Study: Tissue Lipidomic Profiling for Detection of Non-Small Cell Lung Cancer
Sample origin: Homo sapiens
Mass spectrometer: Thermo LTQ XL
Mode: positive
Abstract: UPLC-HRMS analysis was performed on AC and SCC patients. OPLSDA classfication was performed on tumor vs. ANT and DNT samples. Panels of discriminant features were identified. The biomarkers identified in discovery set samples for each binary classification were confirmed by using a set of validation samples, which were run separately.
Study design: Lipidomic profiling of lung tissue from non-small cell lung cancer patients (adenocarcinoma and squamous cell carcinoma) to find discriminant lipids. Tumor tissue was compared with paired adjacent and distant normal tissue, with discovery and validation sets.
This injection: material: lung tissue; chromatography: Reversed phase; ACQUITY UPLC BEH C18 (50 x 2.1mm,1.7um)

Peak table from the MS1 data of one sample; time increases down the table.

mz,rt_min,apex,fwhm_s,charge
818.4802,1.70,2.0e6,33,1
244.1904,1.70,2.0e6,9,-
829.5036,1.70,1.2e6,38,-
356.3156,1.70,9.9e5,9,-
387.1799,1.70,9.6e5,25,-
368.3156,1.70,9.5e5,15,-
271.2267,1.70,8.1e5,13,-
817.5760,1.70,7.2e5,17,-
938.5587,1.70,7.0e5,22,-
852.5369,1.72,4.0e6,27,1
630.4119,1.72,3.1e6,9,1
789.5458,1.72,2.1e6,19,-
728.4842,1.72,1.9e6,21,1
654.4123,1.72,1.9e6,25,1
658.4072,1.72,1.8e6,46,1
865.5609,1.72,1.6e6,27,-
589.5665,1.72,1.6e6,11,-
529.5299,1.72,1.5e6,10,-
408.3081,1.72,1.4e6,12,-
270.2429,1.72,9.6e5,9,-
696.4209,1.72,8.2e5,9,-
308.2946,1.76,5.7e6,17,1
686.4744,1.76,4.0e6,11,1
804.5000,1.76,3.7e6,21,1
802.4849,1.76,3.3e6,32,1
820.4953,1.76,2.6e6,34,-
622.3709,1.76,2.4e6,12,-
784.4753,1.76,2.1e6,23,1
794.5315,1.76,1.8e6,9,1
340.3937,1.76,1.6e6,9,-
550.3500,1.76,1.4e6,16,-
594.4129,1.76,1.2e6,21,-
730.4284,1.76,9.6e5,7,-
924.5749,1.76,8.3e5,16,-
747.4978,1.76,7.8e5,15,-
296.2945,1.79,3.1e6,23,-
270.2788,1.79,2.8e6,12,-
922.5641,1.79,1.9e6,46,-
844.4945,1.79,1.5e6,56,-
469.3886,1.79,1.3e6,12,-
468.4044,1.79,1.3e6,21,-
521.4200,1.79,1.2e6,10,-
633.3950,1.79,1.0e6,11,-
710.4362,1.79,8.3e5,13,-
564.3655,1.82,4.7e6,14,1
608.4281,1.82,3.6e6,12,1
786.5269,1.82,2.4e6,38,1
712.4897,1.82,1.4e6,12,1
538.3863,1.82,1.4e6,16,-
810.4898,1.82,1.3e6,66,1
536.4071,1.82,9.2e5,12,-
680.8059,1.82,8.3e5,12,-
491.3728,1.82,7.8e5,10,-
386.3991,1.82,5.0e5,8,-
688.3691,1.86,5.5e6,11,1
690.4681,1.86,4.3e6,15,1
850.5178,1.86,1.5e6,11,1
908.5809,1.86,1.4e6,47,-
665.7957,1.86,1.2e6,9,-
759.4991,1.86,6.9e5,16,-
715.5376,1.86,6.6e5,8,-
272.2579,1.86,5.8e5,13,-
668.4279,1.89,2.0e6,18,-
703.5374,1.89,1.5e6,17,-
636.4455,1.89,1.4e6,10,3
651.1204,1.89,1.3e6,13,3
729.3950,1.89,1.2e6,11,-
693.3243,1.89,1.1e6,9,1
968.1656,1.89,7.9e5,11,-
317.2837,1.89,7.6e5,14,-
832.6302,1.89,7.1e5,10,-
366.3728,1.89,4.9e5,31,-
468.3455,1.93,3.3e6,11,1
945.6515,1.93,1.2e6,10,2
615.5823,1.93,7.1e5,14,-
474.3785,1.93,6.4e5,12,-
811.0497,1.93,4.8e5,9,-
607.0945,1.96,2.4e6,12,3
901.6262,1.96,2.2e6,10,2
602.4626,1.96,2.2e6,9,1
923.6379,1.96,2.0e6,11,2
621.7698,1.96,1.9e6,11,3
518.4049,1.96,1.7e6,14,1
788.6070,1.96,8.3e5,7,-
483.3678,1.96,7.9e5,10,-
297.2981,1.96,7.6e5,23,-
227.0701,1.96,4.1e5,20,-
378.3343,1.96,4.0e5,8,-
879.6113,1.98,3.3e6,10,2
482.4200,1.98,2.9e6,12,1
592.4195,1.98,2.7e6,8,3
514.4103,1.98,2.2e6,10,1
431.3128,1.98,1.8e6,12,1
752.4850,1.98,1.2e6,12,1
298.3103,1.98,1.1e6,10,-
523.3602,1.98,1.1e6,14,-
744.5834,1.98,1.1e6,8,1
768.4796,1.98,9.5e5,59,-
578.7471,1.98,9.0e5,6,-
790.5196,1.98,8.5e5,42,-
903.5412,1.98,5.5e5,10,-
122.0714,1.98,4.5e5,18,-
857.6029,2.00,3.5e6,8,2
409.3309,2.00,2.8e6,12,1
312.3257,2.00,8.5e5,10,-
859.1029,2.00,7.2e5,8,-
282.1488,2.00,4.9e5,9,-
500.3941,2.00,3.9e5,10,-
268.2633,2.00,3.8e5,10,-
592.3968,2.02,1.5e6,16,1
125.9863,2.02,5.9e5,16,-
147.1127,2.02,4.5e5,14,-
142.0263,2.02,4.4e5,7,-
602.4254,2.02,4.1e5,12,-
564.4086,2.02,3.9e5,12,-
835.5854,2.04,5.1e6,12,2
563.0684,2.04,3.7e6,10,3
577.7439,2.04,3.0e6,10,3
593.0879,2.04,1.5e6,10,-
700.5561,2.04,1.1e6,10,-
881.1158,2.04,7.9e5,8,-
495.3677,2.04,6.0e5,18,-
172.2058,2.04,5.7e5,16,-
586.4309,2.04,5.1e5,32,-
136.0215,2.04,4.7e5,16,-
549.3773,2.04,4.3e5,10,-
297.2422,2.04,4.0e5,12,-
789.0374,2.04,4.0e5,10,-
813.5740,2.06,5.6e6,7,2
714.4696,2.06,4.6e6,21,1
548.3935,2.06,2.8e6,11,3
533.7176,2.06,2.5e6,10,3
426.4665,2.06,1.5e6,11,-
442.4001,2.06,1.3e6,18,-
656.5303,2.06,1.2e6,8,-
912.5570,2.06,1.1e6,21,-
815.0771,2.06,1.1e6,7,-
660.4615,2.06,7.3e5,19,-
630.6179,2.06,6.1e5,105,-
544.4206,2.06,5.4e5,9,-
517.3506,2.06,5.3e5,7,-
916.5888,2.06,5.2e5,36,-
906.5690,2.09,5.3e6,45,1
769.5464,2.09,5.2e6,10,2
792.0611,2.09,4.1e6,10,1
904.5535,2.09,3.3e6,65,1
519.0423,2.09,1.4e6,11,3
628.1942,2.09,1.2e6,8,-
910.5409,2.09,8.0e5,12,-
928.5516,2.09,6.2e5,25,-
477.3575,2.09,6.1e5,21,-
463.3778,2.09,5.9e5,7,-
324.3258,2.09,5.6e5,11,-
329.3241,2.09,5.4e5,17,-
656.3916,2.09,5.4e5,10,-
812.5051,2.12,2.8e6,53,1
716.4847,2.12,2.6e6,17,1
864.5209,2.12,1.6e6,19,1
612.5035,2.12,1.4e6,9,-
862.5054,2.12,1.2e6,40,-
750.4675,2.12,9.6e5,9,-
766.4975,2.12,8.8e5,11,-
546.4005,2.12,8.2e5,18,-
493.3491,2.12,4.7e5,21,-
747.5330,2.16,5.5e6,9,2
854.5528,2.16,4.5e6,65,-
369.2996,2.16,4.0e6,10,1
630.4124,2.16,3.7e6,10,1
822.5503,2.16,2.1e6,15,1
794.4965,2.16,1.8e6,40,-
485.5037,2.16,1.2e6,9,-
652.3964,2.16,1.2e6,10,1
594.4127,2.16,1.2e6,7,-
508.4358,2.16,1.0e6,14,-
657.4315,2.16,1.0e6,16,-
399.3255,2.16,5.8e5,21,-
755.5040,2.16,5.8e5,7,-
785.4788,2.16,4.6e5,18,-
788.5065,2.19,5.0e6,28,1
725.5200,2.19,4.6e6,13,2
344.3520,2.19,3.5e6,12,1
848.5257,2.19,2.9e6,28,1
850.5784,2.19,2.3e6,20,1
871.5511,2.19,2.2e6,25,-
674.4790,2.19,1.8e6,13,1
831.5189,2.19,1.7e6,38,-
670.4428,2.19,1.5e6,11,-
858.5140,2.19,1.4e6,17,1
656.4278,2.19,1.3e6,18,-
568.4779,2.19,1.3e6,10,-
933.5322,2.19,1.1e6,13,-
950.5592,2.19,8.2e5,13,-
343.2954,2.19,5.9e5,14,-
120.0809,2.19,5.2e5,16,-
144.0807,2.19,5.2e5,8,-
215.1641,2.19,5.1e5,25,-
524.4072,2.19,4.9e5,9,-
899.5252,2.19,4.6e5,27,-
591.5819,2.21,5.0e6,23,1
552.4019,2.21,4.5e6,11,1
703.5069,2.21,3.9e6,10,2
332.2921,2.21,3.7e6,6,-
578.4173,2.21,2.2e6,13,-
530.4051,2.21,1.1e6,18,-
670.4075,2.21,1.1e6,19,-
842.5515,2.21,1.0e6,28,1
304.2611,2.21,6.6e5,14,-
680.4267,2.21,6.6e5,27,-
275.2726,2.21,6.1e5,8,-
840.5367,2.21,5.2e5,56,-
917.5369,2.21,4.5e5,21,-
293.2835,2.24,5.5e6,14,1
846.5105,2.24,2.0e6,55,1
310.2918,2.24,1.8e6,16,-
736.4908,2.24,1.6e6,12,1
457.2767,2.24,1.4e6,30,-
795.4989,2.24,8.7e5,43,-
768.5156,2.24,7.0e5,14,-
792.4793,2.24,5.6e5,20,-
880.5165,2.24,5.1e5,18,-
109.1015,2.24,4.4e5,55,-
716.4000,2.26,5.4e6,10,1
681.4939,2.26,4.4e6,9,2
832.5308,2.26,3.0e6,51,1
830.5155,2.26,3.0e6,56,-
500.4668,2.26,1.4e6,13,-
721.3554,2.26,1.2e6,11,1
524.4520,2.26,1.2e6,10,-
679.4385,2.26,7.5e5,18,-
529.4078,2.26,7.2e5,7,-
310.2865,2.26,7.0e5,12,-
603.3859,2.26,6.1e5,14,-
841.6410,2.26,5.0e5,24,-
802.5571,2.26,4.8e5,18,-
318.2401,2.26,4.0e5,14,-
686.4384,2.28,3.1e6,11,1
740.4852,2.28,1.7e6,12,1
598.4311,2.28,1.1e6,15,-
485.3811,2.28,8.1e5,8,-
838.5213,2.28,7.6e5,48,-
268.2633,2.28,5.1e5,22,-
313.3200,2.28,4.4e5,9,-
659.4808,2.30,4.0e6,11,2
637.4676,2.30,3.7e6,10,2
455.3362,2.30,2.7e6,11,1
490.3735,2.30,2.4e6,11,1
480.4257,2.30,1.4e6,8,-
510.3556,2.30,1.2e6,11,-
310.2954,2.30,1.1e6,10,-
699.3732,2.30,7.7e5,9,-
893.5920,2.30,6.2e5,56,-
856.5317,2.30,4.8e5,20,-
495.3288,2.32,1.6e6,13,-
757.4260,2.32,8.5e5,9,-
857.6374,2.32,5.2e5,17,-
796.5115,2.34,4.9e6,26,1
149.0233,2.34,1.7e6,35,-
536.3708,2.34,7.8e5,10,-
118.0653,2.34,6.3e5,49,-
899.5817,2.34,6.0e5,63,-
358.3079,2.34,5.9e5,7,-
612.4466,2.34,5.1e5,9,-
467.3729,2.34,4.9e5,12,-
841.5389,2.34,4.4e5,7,-
391.2839,2.36,5.3e6,14,1
645.6289,2.36,5.3e6,10,1
319.2990,2.36,3.8e6,13,1
615.4551,2.36,2.8e6,13,2
372.2928,2.36,2.3e6,11,1
764.5061,2.36,1.1e6,15,1
342.3085,2.36,8.1e5,57,-
209.0808,2.36,6.3e5,26,-
769.4840,2.36,5.6e5,26,-
511.3598,2.36,5.3e5,10,-
671.6445,2.36,5.1e5,7,-
831.5564,2.39,5.0e6,59,-
810.5254,2.39,3.5e6,32,1
693.4537,2.39,2.3e6,10,1
284.2858,2.39,1.7e6,9,-
400.3785,2.39,1.7e6,10,-
665.4592,2.39,8.2e5,18,-
465.3185,2.39,7.4e5,10,-
640.3967,2.39,7.1e5,12,-
617.5977,2.39,6.9e5,18,1
436.3996,2.39,6.5e5,7,-
535.3606,2.39,6.4e5,21,-
717.4543,2.39,6.3e5,33,-
1168.8492,2.39,6.1e5,13,-
642.4561,2.39,5.4e5,11,-
682.4438,2.39,5.3e5,18,-
156.1382,2.39,5.1e5,24,-
700.4906,2.39,5.0e5,18,-
191.0701,2.39,4.8e5,18,-
521.3836,2.39,4.5e5,22,-
818.5484,2.39,4.0e5,11,-
680.4797,2.39,3.7e5,48,-
593.4418,2.43,2.9e6,11,2
688.4992,2.43,2.4e6,10,1
412.2700,2.43,1.4e6,17,-
747.5915,2.43,1.1e6,6,-
898.5784,2.43,8.6e5,74,-
900.5944,2.43,7.0e5,70,-
742.5001,2.43,6.9e5,28,-
834.5416,2.43,5.4e5,17,-
533.3824,2.43,4.7e5,15,-
408.3353,2.43,4.1e5,7,-
537.3765,2.43,4.0e5,11,-
571.4284,2.44,2.8e6,9,2
542.4051,2.44,9.4e5,11,-
771.5355,2.44,7.2e5,11,-
456.3684,2.44,6.2e5,9,-
698.4379,2.44,4.8e5,8,-
528.4257,2.44,4.8e5,14,-
429.3737,2.44,3.9e5,6,-
284.2859,2.46,1.7e6,34,-
1124.8243,2.46,8.5e5,10,-
482.4566,2.46,6.3e5,9,-
561.3763,2.46,6.0e5,10,-
591.3866,2.46,3.9e5,10,-
549.4157,2.50,2.5e6,11,2
556.4211,2.50,5.7e5,13,-
439.3417,2.52,5.2e6,19,1
474.3788,2.52,4.3e6,13,1
341.3048,2.52,2.9e6,65,-
638.3365,2.52,8.7e5,7,-
621.3103,2.52,8.4e5,9,-
495.3083,2.52,8.3e5,16,-
617.4748,2.52,5.7e5,43,-
658.4439,2.52,4.6e5,7,-
443.4036,2.52,4.3e5,44,-
876.5925,2.54,2.8e6,67,-
527.4027,2.54,2.3e6,9,2
880.5677,2.54,1.4e6,65,1
517.3894,2.54,1.0e6,23,-
1080.7971,2.54,9.7e5,10,1
708.4587,2.54,6.6e5,7,-
557.3815,2.54,5.8e5,11,-
459.3829,2.54,4.1e5,6,-
774.5265,2.56,2.9e6,40,1
1036.7712,2.56,1.1e6,11,1
570.4365,2.56,1.0e6,16,-
399.3256,2.56,9.6e5,9,-
575.3918,2.56,8.8e5,28,-
535.3990,2.56,7.5e5,12,-
784.5112,2.56,6.8e5,49,-
839.6243,2.56,6.7e5,9,-
749.5148,2.56,6.3e5,43,-
493.3495,2.56,4.4e5,39,-
208.0394,2.56,4.0e5,36,-
360.3624,2.56,3.8e5,9,-
505.3893,2.58,1.7e6,10,2
992.7455,2.58,1.3e6,11,1
714.5097,2.60,8.2e5,24,1
440.4459,2.60,4.5e5,16,-
479.3725,2.62,1.3e6,13,1
298.3102,2.62,1.2e6,10,-
483.3775,2.62,1.1e6,11,2
500.3942,2.62,9.1e5,19,1
505.3499,2.62,6.7e5,24,-
569.4019,2.62,5.3e5,10,-
472.4360,2.62,5.1e5,9,-
272.2583,2.62,4.2e5,48,-
670.4438,2.65,1.9e6,12,1
948.7185,2.65,1.2e6,10,1
877.5977,2.65,1.1e6,65,-
878.5496,2.68,2.2e6,13,1
836.5408,2.68,1.8e6,56,1
770.5325,2.68,1.2e6,27,1
564.4389,2.68,7.4e5,15,-
516.4778,2.68,4.3e5,6,-
696.4593,2.68,3.7e5,11,-
904.6924,2.70,1.5e6,11,1
746.4933,2.70,1.3e6,30,-
494.3604,2.70,1.2e6,10,1
538.4231,2.70,1.1e6,13,1
324.3259,2.70,1.0e6,13,-
461.3630,2.70,6.3e5,13,-
622.4444,2.70,5.4e5,12,-
592.4337,2.70,5.3e5,13,-
481.3530,2.70,4.5e5,10,-
595.4179,2.70,4.5e5,11,-
134.0713,2.70,4.4e5,42,-
582.3768,2.70,3.6e5,12,-
708.6608,2.72,1.1e6,14,1
820.5717,2.72,7.7e5,18,1
550.4830,2.72,4.7e5,6,-
271.2266,2.72,4.5e5,38,-
581.4027,2.72,4.0e5,11,-
516.3895,2.74,1.2e6,13,-
777.5459,2.74,4.3e5,8,-
650.4389,2.74,3.5e5,8,-
521.3449,2.76,1.6e6,13,1
860.6650,2.76,1.5e6,11,1
882.5839,2.76,1.1e6,67,1
186.0437,2.76,9.2e5,90,-
787.4934,2.76,4.8e5,20,-
562.4317,2.76,4.6e5,8,-
282.2955,2.76,4.3e5,22,-
193.1587,2.76,3.8e5,20,-
804.5737,2.78,1.2e6,27,1
